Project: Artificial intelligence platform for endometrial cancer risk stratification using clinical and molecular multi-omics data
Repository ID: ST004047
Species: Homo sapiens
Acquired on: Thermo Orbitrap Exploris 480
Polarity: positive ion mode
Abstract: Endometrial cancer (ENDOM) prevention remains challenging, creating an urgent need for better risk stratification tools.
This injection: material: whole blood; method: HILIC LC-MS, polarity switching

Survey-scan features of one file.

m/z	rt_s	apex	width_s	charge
339.049	206	5.7e5	7	-
555.055	206	5.7e5	5	-
731.402	206	5.0e5	5	-
301.118	206	4.9e5	4	-
713.067	206	2.2e6	17	-
715.064	206	1.9e6	18	-
127.050	206	1.9e6	21	-
340.047	206	1.5e6	7	-
712.068	206	1.4e6	12	-
177.044	206	1.0e6	17	-
819.075	206	7.6e5	5	-
908.743	206	7.2e5	5	-
517.389	206	6.4e5	24	-
725.558	206	5.3e5	3	-
118.065	206	5.0e5	5	-
74.097	207	2.9e6	14	-
522.303	207	1.6e6	3	-
155.081	207	7.0e5	5	-
299.139	207	5.5e5	29	-
552.060	207	1.4e6	12	-
159.076	208	3.6e6	11	-
209.117	208	2.7e6	3	-
522.406	208	2.7e6	4	-
578.418	208	1.2e6	3	-
77.951	208	9.3e5	4	-
820.403	209	1.1e6	5	-
447.347	209	1.2e6	18	-
572.371	210	5.9e6	4	-
573.375	210	4.0e6	2	-
356.279	210	2.9e6	5	-
202.086	210	2.3e6	3	-
534.390	210	1.9e6	3	-
536.406	210	1.8e6	2	-
675.543	211	5.6e6	5	-
210.080	211	5.0e6	6	-
526.329	211	4.7e6	4	-
673.527	211	4.1e6	5	-
124.085	211	3.5e6	4	-
366.264	211	3.4e6	4	-
536.370	211	1.8e6	4	-
